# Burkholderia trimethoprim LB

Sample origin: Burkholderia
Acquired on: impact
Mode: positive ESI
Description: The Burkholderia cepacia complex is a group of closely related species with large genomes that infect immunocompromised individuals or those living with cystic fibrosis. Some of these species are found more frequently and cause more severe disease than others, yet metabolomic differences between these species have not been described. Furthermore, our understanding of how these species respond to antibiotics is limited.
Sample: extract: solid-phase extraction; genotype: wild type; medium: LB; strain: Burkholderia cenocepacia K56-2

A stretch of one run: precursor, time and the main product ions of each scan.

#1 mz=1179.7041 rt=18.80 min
910.4955[8%]  909.4980[13%]  908.4965[48%]  907.4953[66%]  906.4941[100%]
877.5016[4%]  876.4974[6%]  721.3608[4%]  720.3611[6%]  692.3633[13%]
691.3632[17%]  690.3606[33%]  642.3520[4%]  605.3004[4%]  604.2998[8%]
535.2253[4%]  534.2228[9%]

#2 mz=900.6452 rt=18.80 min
628.4410[15%]  627.4370[46%]  601.4144[4%]  600.4087[31%]  599.4064[100%]
431.2808[5%]  413.2702[6%]  403.2477[4%]  385.2398[4%]  363.2270[3%]
362.2236[32%]  345.2153[14%]  344.2119[83%]  334.1913[13%]  317.1834[6%]
316.1813[52%]  300.2133[3%]  240.2323[16%]  212.2010[6%]  119.0851[4%]
99.0262[5%]

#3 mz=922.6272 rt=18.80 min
922.6247[100%]  850.5729[3%]  849.5725[7%]  736.4887[6%]  709.4644[4%]
708.4572[10%]  667.4285[3%]  639.3994[8%]  471.2728[3%]  453.2623[5%]
425.2298[2%]  385.2075[3%]  384.2051[16%]  356.1731[10%]  354.2050[5%]
311.1519[4%]  240.2335[3%]

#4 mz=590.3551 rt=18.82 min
534.2230[4%]  506.2274[3%]  505.2273[4%]  504.2249[8%]  274.2121[9%]
245.2175[13%]  244.2140[100%]  227.2118[14%]  212.2005[3%]  189.1351[3%]
158.1497[4%]  157.1458[31%]  114.0912[4%]  86.0594[5%]  73.0518[3%]

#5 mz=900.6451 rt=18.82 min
629.4463[4%]  628.4399[14%]  627.4379[50%]  601.4096[4%]  600.4092[30%]
599.4059[100%]  431.2795[6%]  413.2703[6%]  403.2500[5%]  385.2383[4%]
363.2285[6%]  362.2218[28%]  345.2153[17%]  344.2122[88%]  334.1913[17%]
317.1853[8%]  316.1806[54%]  240.2317[19%]  212.2001[6%]  99.0257[3%]

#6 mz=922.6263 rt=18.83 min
922.6253[100%]  849.5760[6%]  736.4879[5%]  708.4559[13%]  639.3976[9%]
471.2752[4%]  384.2043[18%]  356.1736[9%]  354.2075[5%]  311.1505[4%]
240.2328[5%]

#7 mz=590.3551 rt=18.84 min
534.2244[4%]  506.2283[3%]  505.2286[4%]  504.2265[8%]  274.2126[10%]
245.2182[15%]  244.2148[100%]  227.2121[13%]  212.2011[3%]  189.1358[4%]
158.1507[4%]  157.1463[30%]  127.1119[3%]  114.0914[4%]  86.0600[5%]

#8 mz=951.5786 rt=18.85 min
951.5783[100%]  949.5885[6%]  651.3492[3%]  397.1614[4%]  396.1563[5%]
394.1421[4%]  385.1281[3%]  383.1608[3%]  368.1226[4%]  366.1566[7%]
365.1499[9%]  364.1428[10%]  350.1396[3%]  338.1270[6%]  337.1176[8%]
336.1109[4%]  322.2116[4%]  293.2210[6%]  284.0921[3%]  278.2097[8%]
276.1939[4%]  266.0813[4%]  265.1891[4%]  264.0662[3%]  262.2137[6%]
260.1987[3%]  250.1771[3%]  248.1627[3%]  247.0638[3%]  198.9914[3%]
180.9793[2%]

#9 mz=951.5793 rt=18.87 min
951.5787[100%]  949.5834[6%]  651.3487[4%]  413.1575[3%]  396.1544[6%]
394.1434[4%]  383.1632[3%]  382.1533[3%]  368.1248[3%]  366.1573[7%]
365.1496[10%]  364.1424[9%]  350.1388[4%]  338.1251[5%]  337.1188[5%]
336.1117[7%]  322.2100[3%]  293.2200[7%]  292.1895[2%]  284.0938[4%]
278.2096[5%]  276.1931[6%]  266.0804[3%]  265.1881[4%]  264.0666[4%]
262.2141[6%]  260.1996[3%]  256.0614[3%]  250.1798[4%]  248.1627[3%]
206.1522[3%]  198.9915[4%]  180.9796[3%]

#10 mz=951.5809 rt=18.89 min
951.5776[100%]  949.5831[6%]  397.1609[3%]  396.1556[6%]  394.1398[4%]
383.1607[4%]  368.1255[3%]  366.1539[8%]  365.1486[8%]  364.1412[8%]
338.1263[5%]  337.1196[4%]  336.1117[6%]  293.2192[6%]  278.2090[6%]
276.1939[6%]  266.0803[3%]  265.1888[4%]  264.0660[5%]  262.2131[4%]
260.1993[4%]  250.1781[4%]  248.1616[3%]  234.1830[3%]  206.1523[3%]
198.9903[3%]

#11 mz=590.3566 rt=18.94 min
534.2247[4%]  505.2275[4%]  504.2229[7%]  453.7502[5%]  274.2113[11%]
245.2174[16%]  244.2142[100%]  227.2122[15%]  216.1844[4%]  212.2010[4%]
158.1489[5%]  157.1462[34%]  156.1387[4%]  114.0921[7%]  86.0600[9%]
73.0514[4%]

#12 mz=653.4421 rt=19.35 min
653.4406[14%]  120.0889[10%]  119.0854[100%]

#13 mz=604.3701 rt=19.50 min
274.2131[7%]  273.2486[6%]  272.2459[39%]  258.2319[7%]  255.2442[6%]
245.2177[22%]  244.2149[100%]  227.2121[12%]  185.1775[10%]  157.1459[28%]
128.1066[5%]  86.0597[9%]

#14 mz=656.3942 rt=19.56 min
656.3921[100%]  627.3962[29%]  626.3946[69%]  597.3972[14%]  596.3947[46%]
483.3240[6%]  429.2792[12%]  415.2608[6%]  411.2648[9%]  357.1474[18%]
327.1717[17%]  326.1631[7%]  325.1567[25%]  324.1494[20%]  313.1685[12%]
312.1600[8%]  295.1565[13%]  288.1121[13%]  270.1030[15%]  268.1017[7%]
244.0989[9%]  240.2328[13%]  226.0902[7%]  222.2229[6%]  172.1689[5%]
155.1431[12%]

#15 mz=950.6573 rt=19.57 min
950.6566[100%]  737.4885[4%]  736.4890[12%]  668.4321[4%]  667.4295[10%]
471.2717[5%]  453.2616[5%]  385.2088[3%]  384.2055[22%]  354.2062[7%]
311.1532[4%]  240.2318[6%]

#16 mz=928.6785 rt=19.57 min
629.4426[6%]  628.4417[32%]  627.4388[100%]  431.2842[6%]  413.2707[5%]
363.2254[4%]  362.2234[30%]  345.2164[15%]  344.2130[81%]  240.2326[12%]

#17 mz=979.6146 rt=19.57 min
979.6086[100%]  977.6143[7%]  679.3836[4%]  413.1580[4%]  397.1638[4%]
396.1561[8%]  394.1388[5%]  383.1606[4%]  366.1568[14%]  365.1490[17%]
364.1422[15%]  353.1606[3%]  352.1541[4%]  350.1424[5%]  322.2116[5%]
306.2164[3%]  293.2206[9%]  292.1891[3%]  284.0912[5%]  282.0775[4%]
279.2101[3%]  278.2091[11%]  276.1930[9%]  266.0826[4%]  264.0660[5%]
262.2146[8%]  260.1992[5%]  247.0627[3%]  206.1510[3%]  198.9893[2%]
129.9331[3%]

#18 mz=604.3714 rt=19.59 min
534.2208[4%]  505.2287[3%]  504.2226[8%]  274.2122[10%]  273.2484[7%]
272.2459[30%]  255.2433[5%]  245.2175[16%]  244.2146[100%]  227.2122[14%]
189.1355[3%]  185.1778[9%]  158.1492[3%]  157.1458[29%]  156.1379[3%]
128.1068[4%]  127.1115[3%]  100.0756[4%]  86.0596[7%]  73.0520[5%]

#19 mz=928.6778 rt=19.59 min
629.4442[6%]  628.4409[34%]  627.4371[100%]  431.2832[8%]  413.2719[4%]
363.2254[5%]  362.2229[29%]  345.2149[12%]  344.2122[74%]  240.2327[12%]

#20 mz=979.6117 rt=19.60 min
979.6088[100%]  977.6120[6%]  679.3793[6%]  413.1572[5%]  397.1600[5%]
396.1549[10%]  395.1441[3%]  394.1410[6%]  383.1570[6%]  382.1510[5%]
380.1599[4%]  379.1497[3%]  367.1544[4%]  366.1569[13%]  365.1482[17%]
364.1426[17%]  353.1609[3%]  352.1532[4%]  350.1382[6%]  349.1280[4%]
322.2090[5%]  293.2202[12%]  292.1892[3%]  284.0917[5%]  282.0751[4%]
278.2100[11%]  276.1929[8%]  274.1788[4%]  266.0815[4%]  265.0734[3%]
264.0651[5%]  262.2136[10%]  260.1987[7%]  247.0637[3%]  206.1514[5%]
198.9910[3%]

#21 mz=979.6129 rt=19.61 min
979.6088[100%]  977.6153[5%]  679.3806[5%]  413.1580[5%]  397.1608[5%]
396.1559[11%]  395.1489[3%]  394.1409[6%]  383.1595[5%]  382.1508[4%]
380.1587[3%]  379.1534[3%]  366.1571[9%]  365.1499[15%]  364.1426[14%]
352.1540[2%]  350.1396[4%]  349.1288[3%]  322.2090[5%]  306.2147[2%]
293.2197[8%]  292.1901[3%]  284.0916[5%]  282.0759[3%]  280.0946[3%]
278.2090[7%]  276.1938[7%]  274.1798[2%]  266.0826[4%]  265.0707[3%]
264.0649[5%]  262.2149[7%]  260.1985[5%]  247.0648[4%]  206.1519[3%]
198.9908[2%]

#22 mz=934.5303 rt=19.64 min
934.5246[100%]  906.5296[17%]  905.5335[22%]  904.5269[33%]  719.3959[5%]
718.3937[7%]  690.3611[6%]  670.3851[4%]  602.3329[7%]  601.3251[5%]
574.3007[4%]  573.2975[4%]  564.2510[4%]  563.2556[6%]  562.2554[14%]
536.2238[9%]  535.2243[15%]  534.2218[30%]  533.2556[6%]  532.2578[11%]
517.2324[4%]  506.2268[9%]  505.2285[13%]  504.2239[27%]  436.1736[6%]
435.1661[7%]  212.2017[3%]

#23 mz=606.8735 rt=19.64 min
508.2257[4%]  506.2276[4%]  505.2265[4%]  504.2230[6%]  274.2122[9%]
273.2490[7%]  272.2455[29%]  255.2431[5%]  245.2173[21%]  244.2144[100%]
228.2151[3%]  227.2121[15%]  189.1359[3%]  185.1776[10%]  158.1502[6%]
157.1458[34%]  128.1074[3%]  127.1117[3%]  114.0912[5%]  100.0752[5%]
86.0599[8%]  73.0522[5%]

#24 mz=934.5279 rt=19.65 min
934.5281[100%]  906.5323[18%]  905.5352[21%]  904.5313[34%]  719.3969[5%]
718.3925[7%]  675.3358[4%]  670.3835[5%]  602.3341[6%]  601.3271[5%]
564.2581[5%]  563.2560[7%]  562.2563[15%]  536.2250[10%]  535.2230[14%]
534.2230[33%]  533.2603[7%]  532.2557[13%]  506.2251[10%]  505.2281[16%]
504.2250[25%]  435.1641[6%]

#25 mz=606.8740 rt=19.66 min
508.2278[4%]  506.2256[4%]  505.2267[5%]  504.2260[5%]  274.2130[8%]
273.2491[6%]  272.2461[32%]  255.2430[5%]  245.2181[19%]  244.2147[100%]
227.2124[16%]  212.2008[3%]  189.1353[3%]  185.1777[10%]  158.1500[5%]
157.1464[31%]  156.1381[3%]  142.1228[3%]  128.1076[3%]  127.1115[3%]
114.0912[4%]  100.0758[4%]  86.0598[8%]  73.0520[5%]

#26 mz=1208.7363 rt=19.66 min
938.5311[27%]  937.5313[17%]  936.5287[56%]  935.5310[71%]  934.5268[100%]
910.4980[6%]  909.5010[5%]  908.5013[17%]  907.4982[22%]  906.4982[28%]
905.5377[6%]  904.5312[7%]  720.3928[9%]  719.3954[8%]  718.3928[16%]
692.3678[9%]  691.3657[8%]  690.3617[18%]  604.3016[6%]  534.2229[5%]

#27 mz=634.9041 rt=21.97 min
532.2580[6%]  302.2438[7%]  274.2141[6%]  273.2490[21%]  272.2463[100%]
255.2437[15%]  245.2183[7%]  244.2156[40%]  229.1927[4%]  227.2124[7%]
186.1823[6%]  185.1775[27%]  157.1460[10%]  142.1219[9%]  128.1066[4%]
86.0972[4%]  86.0600[9%]  73.0522[9%]
